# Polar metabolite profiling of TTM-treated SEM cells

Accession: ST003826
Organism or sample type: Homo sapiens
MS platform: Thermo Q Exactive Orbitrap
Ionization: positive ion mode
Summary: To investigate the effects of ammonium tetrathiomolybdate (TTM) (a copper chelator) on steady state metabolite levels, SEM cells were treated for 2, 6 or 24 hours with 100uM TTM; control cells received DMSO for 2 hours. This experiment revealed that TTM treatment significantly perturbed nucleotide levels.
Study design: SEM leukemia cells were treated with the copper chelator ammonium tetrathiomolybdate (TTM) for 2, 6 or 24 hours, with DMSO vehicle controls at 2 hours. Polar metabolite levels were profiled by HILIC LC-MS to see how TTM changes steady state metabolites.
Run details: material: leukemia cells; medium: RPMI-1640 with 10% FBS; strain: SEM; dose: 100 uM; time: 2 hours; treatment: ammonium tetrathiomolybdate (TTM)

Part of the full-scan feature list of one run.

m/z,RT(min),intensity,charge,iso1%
313.070,7.39,1.6e5,-,-
434.130,7.39,1.5e5,-,-
536.167,7.39,1.4e5,-,-
243.029,7.41,4.9e5,-,-
279.100,7.41,4.3e5,-,-
415.136,7.41,3.4e5,-,-
173.082,7.41,1.9e5,-,-
164.056,7.41,1.8e5,-,-
360.093,7.41,1.8e5,-,-
278.104,7.41,1.6e5,-,-
340.104,7.41,1.4e5,-,-
247.167,7.41,1.3e5,-,-
329.135,7.43,2.1e5,-,-
190.085,7.45,3.0e5,-,-
363.141,7.45,1.4e5,-,-
352.136,7.47,2.4e5,-,-
270.061,7.47,1.6e5,-,-
409.146,7.49,6.5e5,-,-
197.093,7.49,4.1e5,-,-
209.093,7.49,3.8e5,-,-
413.141,7.49,3.3e5,-,-
124.063,7.49,2.6e5,-,-
299.125,7.49,2.4e5,-,-
473.266,7.49,2.2e5,-,-
448.365,7.49,2.2e5,-,-
788.617,7.49,1.7e5,-,-
303.100,7.49,1.6e5,-,-
317.135,7.49,1.4e5,-,-
276.072,7.51,6.8e5,-,-
98.097,7.51,2.9e5,-,-
316.065,7.51,2.5e5,-,-
390.104,7.51,1.9e5,-,-
200.067,7.51,1.7e5,-,-
240.051,7.51,1.6e5,-,-
209.056,7.51,1.4e5,-,-
214.100,7.51,1.3e5,-,-
116.144,7.51,1.3e5,-,-
194.066,7.53,4.4e5,-,-
148.097,7.53,2.5e5,-,-
191.165,7.53,2.1e5,-,-
194.057,7.53,1.9e5,-,-
339.140,7.55,5.6e5,-,-
295.212,7.55,1.7e5,-,-
191.103,7.57,7.7e5,-,-
174.040,7.57,6.3e5,-,-
136.112,7.57,4.4e5,-,-
240.087,7.57,3.6e5,-,-
177.087,7.57,3.6e5,-,-
117.114,7.57,2.6e5,-,-
327.131,7.57,2.5e5,-,-
295.086,7.57,2.1e5,-,-
223.072,7.57,1.6e5,-,-
181.098,7.57,1.3e5,-,-
160.134,7.60,3.8e5,-,-
389.120,7.60,2.0e5,-,-
224.103,7.60,1.8e5,-,-
216.050,7.60,1.7e5,-,-
236.015,7.62,5.9e5,-,-
308.157,7.62,3.2e5,-,-
318.130,7.62,2.9e5,-,-
271.152,7.62,2.5e5,-,-
264.072,7.62,2.4e5,-,-
251.989,7.62,2.0e5,-,-
372.093,7.62,1.8e5,-,-
211.108,7.64,5.3e5,-,-
176.129,7.64,5.3e5,-,-
300.108,7.64,3.1e5,-,-
408.115,7.64,1.4e5,-,-
144.102,7.66,5.3e5,-,-
241.119,7.66,2.5e5,-,-
258.061,7.66,2.2e5,-,-
312.093,7.66,1.6e5,-,-
193.061,7.66,1.6e5,-,-
197.056,7.66,1.4e5,-,-
245.114,7.68,8.3e5,-,-
318.081,7.68,5.1e5,-,-
150.128,7.68,4.5e5,-,-
208.046,7.68,3.8e5,-,-
230.028,7.72,7.1e5,-,-
89.035,7.72,4.0e5,-,-
398.130,7.72,2.0e5,-,-
277.090,7.72,1.9e5,-,-
438.125,7.72,1.8e5,-,-
402.104,7.72,1.8e5,-,-
332.109,7.72,1.6e5,-,-
342.104,7.72,1.5e5,-,-
324.110,7.72,1.3e5,-,-
313.144,7.72,1.3e5,-,-
173.093,7.74,7.3e5,-,-
345.093,7.74,2.3e5,-,-
416.120,7.74,2.1e5,-,-
312.072,7.74,2.1e5,-,-
434.131,7.74,1.7e5,-,-
378.141,7.74,1.7e5,-,-
338.087,7.74,1.4e5,-,-
266.066,7.76,2.2e5,-,-
373.075,7.76,2.2e5,-,-
213.124,7.76,1.9e5,-,-
346.125,7.76,1.9e5,-,-
331.065,7.76,1.5e5,-,-
